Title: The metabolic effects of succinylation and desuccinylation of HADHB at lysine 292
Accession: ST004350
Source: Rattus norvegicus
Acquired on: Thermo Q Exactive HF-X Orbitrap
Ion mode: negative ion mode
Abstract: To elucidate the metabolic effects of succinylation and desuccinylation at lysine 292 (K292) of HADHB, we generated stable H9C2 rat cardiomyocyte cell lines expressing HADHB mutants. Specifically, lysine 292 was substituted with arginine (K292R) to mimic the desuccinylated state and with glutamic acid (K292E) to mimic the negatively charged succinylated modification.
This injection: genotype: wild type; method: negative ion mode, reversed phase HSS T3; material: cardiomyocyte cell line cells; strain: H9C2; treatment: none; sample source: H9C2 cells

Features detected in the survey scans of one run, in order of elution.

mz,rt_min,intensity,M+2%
133.0130,4.89,5.4e5,-
153.0546,4.89,4.7e5,-
297.1680,4.89,4.6e5,-
234.1579,4.89,4.1e5,-
166.0134,4.90,2.9e6,-
278.1427,4.90,2.0e6,-
230.1220,4.90,8.5e5,-
247.0972,4.90,8.2e5,-
159.0290,4.90,8.1e5,-
102.0266,4.90,7.1e5,-
207.0675,4.90,7.0e5,-
126.0651,4.90,5.8e5,-
183.9991,4.90,4.1e5,-
213.1125,4.91,3.1e6,-
229.0500,4.91,7.2e5,-
269.1755,4.91,6.6e5,-
246.1699,4.93,4.9e6,-
147.0438,4.93,3.8e6,-
197.0799,4.93,1.1e6,-
172.1417,4.93,8.6e5,-
274.2015,4.93,8.5e5,-
181.0858,4.93,6.6e5,-
298.1659,4.93,6.4e5,-
317.1541,4.93,6.3e5,-
91.0274,4.93,5.7e5,-
208.9825,4.93,5.0e5,-
556.2311,4.94,3.8e6,-
294.4800,4.94,1.1e6,-
123.0077,4.94,6.2e5,-
430.1622,4.94,5.8e5,-
110.0235,4.94,4.6e5,-
179.0465,4.94,4.2e5,-
558.2293,4.95,1.9e6,-
283.1367,4.95,1.7e6,-
308.1636,4.95,1.7e6,-
117.0546,4.95,1.2e6,-
568.1778,4.95,8.2e5,-
96.9757,4.95,6.1e5,-
305.0223,4.95,4.8e5,-
160.1050,4.95,4.7e5,-
232.9743,4.96,2.3e6,-
370.1684,4.96,1.3e6,-
223.0182,4.96,1.2e6,-
273.1286,4.96,6.9e5,-
119.9458,4.96,5.6e5,-
139.0391,4.96,4.9e5,-
97.0648,4.96,4.8e5,-
544.1771,4.98,1.4e6,-
167.0704,4.98,1.1e6,-
159.0650,4.98,1.0e6,-
616.2864,4.98,1.0e6,-
330.1742,4.98,8.0e5,-
125.0593,4.98,6.0e5,-
491.7388,4.99,8.8e5,-
231.1237,4.99,7.0e5,-
96.9627,4.99,4.6e5,-
199.1328,5.00,5.8e6,-
229.2140,5.00,1.5e6,-
163.0917,5.00,1.0e6,-
359.1653,5.00,7.7e5,-
253.2171,5.00,6.9e5,-
552.0355,5.00,6.8e5,-
550.0428,5.00,6.6e5,-
790.5598,5.00,5.8e5,-
243.1233,5.01,1.0e6,-
88.0110,5.01,5.8e5,-
478.1680,5.01,5.7e5,-
233.0942,5.01,4.5e5,-
108.0442,5.01,4.2e5,-
211.0963,5.03,1.9e6,-
167.1066,5.03,7.8e5,-
188.0922,5.03,6.1e5,-
177.0397,5.03,4.6e5,-
158.0601,5.04,1.5e6,-
145.0861,5.04,1.3e6,-
139.1116,5.04,5.4e5,-
269.0880,5.05,1.4e6,-
283.1545,5.05,1.2e6,-
151.0506,5.05,1.1e6,-
586.2414,5.05,1.1e6,-
144.9604,5.05,5.0e5,-
133.0647,5.06,5.6e6,-
192.9444,5.06,2.4e6,-
160.0519,5.06,1.1e6,-
210.9301,5.06,9.1e5,-
148.0155,5.06,8.2e5,-
191.0709,5.06,7.4e5,-
132.0292,5.06,5.1e5,-
316.1582,5.06,4.4e5,-
195.1015,5.08,5.4e6,-
127.0754,5.08,3.0e6,-
227.1285,5.08,2.9e6,-
287.1507,5.08,2.1e6,-
377.0360,5.08,2.0e6,-
193.0496,5.08,1.9e6,-
279.1217,5.08,1.9e6,-
237.1109,5.08,1.5e6,-
262.1709,5.08,1.2e6,-
818.5944,5.08,9.8e5,-
153.1276,5.08,7.3e5,-
